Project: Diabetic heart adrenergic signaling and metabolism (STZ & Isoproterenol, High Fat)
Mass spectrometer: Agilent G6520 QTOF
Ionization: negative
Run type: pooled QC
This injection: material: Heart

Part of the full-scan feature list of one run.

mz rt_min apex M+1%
901.068 9.21 1.3e3 -
321.071 9.22 3.4e3 15
754.074 9.22 2.7e3 -
468.065 9.22 1.9e3 -
535.893 9.22 1.4e3 -
701.944 9.22 1.4e3 -
386.905 9.22 1.4e3 -
680.891 9.22 1.1e3 -
829.879 9.22 9.2e2 -
636.109 9.22 8.4e2 -
441.035 9.24 2.2e3 -
812.032 9.24 2.0e3 29
228.055 9.24 1.9e3 -
129.035 9.24 1.6e3 -
533.896 9.24 1.5e3 -
629.106 9.24 1.4e3 -
483.078 9.24 1.0e3 -
360.223 9.24 9.1e2 -
556.948 9.26 1.8e3 -
645.985 9.26 1.7e3 -
703.945 9.26 1.1e3 -
922.123 9.26 1.0e3 -
848.936 9.26 9.0e2 -
574.464 9.26 8.5e2 -
850.931 9.26 8.4e2 -
598.474 9.27 3.2e3 -
775.129 9.27 2.3e3 -
776.529 9.27 1.8e3 -
354.016 9.27 1.7e3 -
175.078 9.27 1.7e3 -
206.006 9.27 1.7e3 -
489.117 9.27 1.3e3 -
379.026 9.27 1.2e3 -
871.988 9.27 9.4e2 -
835.086 9.27 9.4e2 -
665.039 9.29 3.7e3 24
688.090 9.29 1.8e3 -
891.043 9.29 1.2e3 -
526.017 9.29 1.0e3 -
289.033 9.29 9.3e2 -
285.086 9.29 9.2e2 -
336.008 9.29 8.9e2 -
686.094 9.31 3.9e3 -
498.993 9.31 2.6e3 -
554.950 9.31 2.2e3 -
796.182 9.31 1.8e3 -
833.086 9.31 1.7e3 -
443.112 9.31 1.2e3 -
869.987 9.31 1.1e3 -
483.142 9.31 8.1e2 -
351.998 9.32 4.2e3 -
409.956 9.32 2.4e3 -
722.997 9.32 1.8e3 31
599.477 9.32 1.5e3 -
519.061 9.32 1.4e3 -
1001.128 9.32 8.8e2 -
146.164 9.32 8.2e2 -
782.951 9.32 8.2e2 -
407.958 9.34 3.3e3 -
578.002 9.34 2.4e3 -
196.058 9.34 2.1e3 -
746.049 9.34 1.6e3 -
751.517 9.34 1.5e3 37
263.015 9.34 1.4e3 -
893.039 9.34 1.2e3 -
709.136 9.34 1.1e3 -
832.519 9.34 9.2e2 -
227.188 9.34 9.0e2 -
1066.018 9.34 8.9e2 -
67.026 9.34 8.8e2 -
497.116 9.34 8.7e2 -
672.100 9.34 8.2e2 -
576.005 9.36 3.2e3 -
792.525 9.36 2.8e3 -
395.075 9.36 2.3e3 -
232.035 9.36 2.0e3 -
854.141 9.36 1.9e3 -
744.050 9.36 1.8e3 -
510.172 9.36 1.3e3 -
364.104 9.36 1.3e3 -
633.963 9.36 1.2e3 -
467.912 9.36 1.2e3 -
542.029 9.36 1.1e3 -
912.096 9.36 1.1e3 -
911.531 9.36 9.3e2 -
568.127 9.36 9.1e2 -
914.097 9.36 8.7e2 -
978.621 9.37 4.5e3 62
649.197 9.37 3.3e3 -
482.140 9.37 3.2e3 -
597.059 9.37 2.6e3 -
707.150 9.37 2.5e3 -
650.119 9.37 2.0e3 -
329.072 9.37 1.8e3 -
400.080 9.37 1.5e3 -
765.109 9.37 1.2e3 -
875.190 9.37 1.2e3 -
248.959 9.37 1.1e3 -
818.170 9.37 1.0e3 -
817.239 9.37 8.3e2 -
429.012 9.39 4.1e3 -
547.083 9.39 1.9e3 -
358.064 9.39 1.5e3 -
765.103 9.39 1.4e3 -
563.082 9.39 1.3e3 -
729.128 9.39 1.1e3 -
767.102 9.39 1.0e3 -
465.912 9.39 8.9e2 -
542.096 9.39 8.3e2 -
561.082 9.41 3.1e3 -
431.007 9.41 3.0e3 -
504.054 9.41 2.0e3 -
599.055 9.41 2.0e3 -
671.171 9.41 1.7e3 -
650.188 9.41 1.4e3 -
461.013 9.41 1.2e3 -
687.089 9.41 1.1e3 -
172.052 9.41 1.1e3 -
658.551 9.41 9.3e2 -
655.017 9.41 9.1e2 -
855.116 9.41 8.7e2 -
465.916 9.41 8.6e2 -
540.030 9.42 2.3e3 -
504.122 9.42 1.5e3 -
183.007 9.42 1.4e3 -
657.013 9.42 1.2e3 -
832.497 9.42 1.1e3 -
806.468 9.42 1.0e3 -
309.053 9.42 9.6e2 -
693.152 9.42 8.9e2 -
804.010 9.42 8.5e2 -
397.053 9.44 2.9e3 -
525.107 9.44 2.6e3 -
570.257 9.44 2.2e3 30
150.009 9.44 1.8e3 -
635.959 9.44 1.3e3 -
373.979 9.44 1.1e3 -
203.135 9.44 8.5e2 -
682.564 9.44 8.3e2 -
455.008 9.45 2.0e3 -
486.969 9.45 1.4e3 -
488.965 9.45 1.4e3 -
443.116 9.45 1.2e3 -
621.035 9.45 1.1e3 -
597.991 9.45 9.0e2 -
542.024 9.45 8.9e2 -
865.547 9.45 8.3e2 -
415.018 9.47 3.2e3 21
262.964 9.47 1.4e3 -
583.065 9.47 1.4e3 -
429.103 9.47 1.1e3 -
102.050 9.47 1.1e3 -
574.470 9.47 9.5e2 -
394.042 9.47 9.5e2 -
991.921 9.47 8.8e2 -
371.983 9.49 2.4e3 -
260.967 9.49 2.1e3 -
450.993 9.49 2.0e3 -
452.991 9.49 1.4e3 -
619.038 9.49 1.2e3 -
758.271 9.49 8.6e2 -
226.988 9.50 3.5e3 -
590.227 9.50 2.9e3 42
656.551 9.50 1.9e3 -
463.023 9.50 1.8e3 -
282.948 9.50 1.7e3 -
600.472 9.50 1.5e3 38
472.975 9.50 1.1e3 -
469.924 9.50 8.7e2 -
336.006 9.50 8.5e2 -
474.972 9.50 8.1e2 -
103.033 9.52 3.5e3 -
411.971 9.52 1.6e3 -
562.009 9.52 1.0e3 -
915.519 9.52 9.6e2 -
264.983 9.54 3.8e3 -
354.017 9.54 1.8e3 -
289.038 9.54 1.2e3 -
833.499 9.54 8.9e2 -
578.939 9.54 8.6e2 -
208.026 9.54 8.4e2 -
405.137 9.55 2.2e3 -
520.980 9.55 1.5e3 -
428.898 9.55 1.1e3 -
806.482 9.55 1.0e3 -
284.944 9.55 9.3e2 -
98.945 9.55 9.1e2 -
273.998 9.55 8.3e2 -
1159.956 9.55 8.3e2 -
266.979 9.57 1.7e3 -
429.938 9.57 1.2e3 -
372.950 9.57 8.2e2 -
761.504 9.57 8.1e2 -
227.189 9.57 8.1e2 -
330.953 9.59 4.3e3 -
390.905 9.59 1.1e3 -
494.871 9.59 1.0e3 -
469.929 9.59 9.4e2 -
446.863 9.59 8.5e2 -
312.986 9.60 4.2e3 -
378.956 9.60 2.4e3 -
370.943 9.60 2.1e3 -
436.912 9.60 1.9e3 -
332.948 9.60 1.6e3 -
517.934 9.60 9.1e2 -
974.577 9.60 9.1e2 -
328.955 9.62 1.2e3 -
429.109 9.62 1.2e3 -
418.948 9.62 1.2e3 -
322.938 9.62 1.1e3 -
134.964 9.62 1.1e3 -
145.981 9.62 1.0e3 -
637.180 9.62 9.5e2 -
388.907 9.64 2.1e3 -
156.945 9.64 1.3e3 -
229.961 9.64 1.1e3 -
335.921 9.65 1.8e3 -
198.953 9.65 1.7e3 -
542.872 9.65 9.1e2 -
524.277 9.67 4.0e3 33
176.973 9.67 2.6e3 -
180.998 9.67 2.2e3 -
546.261 9.67 1.5e3 40
544.246 9.67 1.5e3 37
138.047 9.67 1.4e3 -
272.074 9.67 1.2e3 -
375.912 9.67 1.1e3 -
751.520 9.67 1.1e3 -
806.470 9.67 1.1e3 -
138.934 9.67 1.1e3 -
287.916 9.69 2.7e3 -
327.217 9.69 1.2e3 -
112.044 9.69 1.1e3 -
116.961 9.70 3.3e3 -
393.878 9.70 1.7e3 -
182.914 9.70 1.3e3 -
159.093 9.70 1.1e3 -
541.116 9.70 8.5e2 -
446.861 9.70 8.3e2 -
269.952 9.72 1.8e3 -
164.969 9.72 1.6e3 -
400.852 9.72 1.6e3 -
329.910 9.72 1.5e3 -
289.917 9.72 1.3e3 -
272.077 9.72 1.1e3 -
334.881 9.74 1.6e3 -
441.882 9.74 9.7e2 -
465.106 9.74 8.4e2 -
162.951 9.75 2.4e3 -
345.875 9.75 1.8e3 -
896.561 9.75 1.4e3 -
832.509 9.75 1.2e3 59
476.907 9.75 1.0e3 -
385.866 9.75 9.3e2 -
406.139 9.75 8.9e2 -
738.479 9.75 8.1e2 -
204.959 9.77 2.1e3 -
410.805 9.77 1.2e3 -
271.964 9.77 9.5e2 -
346.832 9.77 9.2e2 -
458.809 9.79 1.1e3 -
829.467 9.79 1.0e3 -
442.114 9.79 9.3e2 -
769.454 9.79 8.7e2 -
247.029 9.79 8.6e2 -
802.527 9.79 8.5e2 -
451.840 9.79 8.3e2 -
294.890 9.80 3.4e3 -
246.967 9.80 2.2e3 -
327.907 9.80 1.9e3 -
306.840 9.80 1.6e3 -
231.969 9.80 1.5e3 -
395.883 9.80 1.3e3 -
204.903 9.80 1.1e3 -
180.917 9.82 3.6e3 -
352.847 9.82 2.4e3 -
248.882 9.82 1.9e3 -
222.920 9.82 1.5e3 -
957.567 9.82 1.0e3 -
286.878 9.84 3.2e3 -
289.922 9.84 1.7e3 -
270.932 9.84 1.5e3 -
74.020 9.84 1.5e3 -
156.948 9.84 1.4e3 -
258.978 9.84 1.4e3 -
354.846 9.84 1.1e3 -
208.012 9.84 1.1e3 -
433.869 9.84 8.7e2 -
392.839 9.85 1.3e3 -
186.028 9.85 1.1e3 -
410.801 9.85 1.1e3 -
453.839 9.85 9.6e2 -
387.870 9.85 9.4e2 -
223.955 9.85 9.4e2 -
82.022 9.85 9.0e2 -
405.140 9.87 1.7e3 -
344.836 9.87 1.4e3 -
165.999 9.87 1.3e3 -
134.964 9.87 9.0e2 -
268.924 9.87 8.3e2 -
599.478 9.87 8.2e2 -
153.019 9.89 3.9e3 -
238.873 9.89 2.6e3 -
240.870 9.89 1.9e3 -
347.877 9.89 1.3e3 -
251.019 9.89 1.2e3 -
248.959 9.90 1.1e3 -
177.032 9.90 9.4e2 -
304.843 9.92 2.5e3 -
260.833 9.95 1.1e3 -
364.796 9.97 9.5e2 -
362.800 9.97 9.3e2 -
278.028 9.97 8.4e2 -
198.882 9.99 3.4e3 -
256.839 9.99 3.4e3 -
200.879 9.99 2.4e3 -
233.992 9.99 1.5e3 -
790.504 9.99 1.2e3 -
210.976 9.99 1.1e3 -
385.872 9.99 8.4e2 -
161.985 10.00 2.7e3 -
114.013 10.00 2.7e3 -
301.045 10.00 1.0e3 -
247.026 10.00 8.9e2 -
700.469 10.02 1.3e3 -
832.513 10.02 1.2e3 -
958.550 10.02 1.0e3 -
834.499 10.02 8.1e2 -
258.835 10.04 3.1e3 -
316.792 10.04 1.3e3 -
422.758 10.04 9.4e2 -
657.553 10.04 8.9e2 -
118.962 10.04 8.9e2 -
190.993 10.05 1.1e3 -
355.826 10.05 1.1e3 -
872.522 10.07 1.1e3 -
197.797 10.07 9.4e2 -
844.513 10.07 8.7e2 -
847.484 10.07 8.1e2 -
188.994 10.09 3.8e3 -
761.507 10.09 2.0e3 -
113.028 10.10 3.6e3 -
967.480 10.10 1.0e3 -
314.796 10.10 1.0e3 -
110.065 10.12 2.0e3 -
299.867 10.12 1.0e3 -
152.929 10.12 9.6e2 -
890.511 10.12 8.8e2 -
250.822 10.13 1.7e3 -
137.027 10.13 1.2e3 -
519.090 10.13 1.1e3 38
984.449 10.13 8.8e2 -
670.557 10.13 8.1e2 -
214.024 10.15 2.6e3 -
635.185 10.15 1.2e3 -
252.819 10.17 9.4e2 -
325.018 10.18 1.2e3 -
249.024 10.18 9.6e2 -
235.028 10.20 3.9e3 16
911.526 10.20 3.1e3 35
181.998 10.20 2.8e3 -
421.209 10.20 2.4e3 -
327.219 10.20 8.2e2 -
357.824 10.22 1.7e3 -
325.022 10.22 1.2e3 -
822.441 10.22 1.1e3 -
134.888 10.23 4.3e3 -
248.826 10.23 1.3e3 -
819.541 10.23 1.2e3 -
751.518 10.23 1.1e3 -
774.502 10.23 9.3e2 -
441.115 10.25 4.5e3 -
360.109 10.25 1.7e3 -
269.963 10.25 8.1e2 -
152.875 10.27 4.3e3 -
443.114 10.27 2.3e3 -
208.834 10.27 1.6e3 -
132.911 10.27 1.2e3 -
359.821 10.27 8.9e2 -
215.022 10.28 1.9e3 -
367.227 10.28 1.2e3 -
821.449 10.28 1.1e3 -
295.070 10.28 9.5e2 -
330.739 10.28 8.1e2 -
162.829 10.30 9.4e2 -
247.030 10.32 2.6e3 -
136.885 10.32 1.8e3 -
703.480 10.32 1.3e3 -
251.098 10.33 2.8e3 -
272.782 10.33 2.1e3 -
135.023 10.33 2.1e3 -
208.924 10.33 2.0e3 -
442.118 10.33 1.7e3 -
500.618 10.33 1.6e3 -
209.013 10.33 1.6e3 -
959.944 10.33 1.6e3 -
703.474 10.33 1.2e3 -
386.699 10.33 1.1e3 -
558.574 10.33 1.0e3 -
930.489 10.33 9.1e2 -
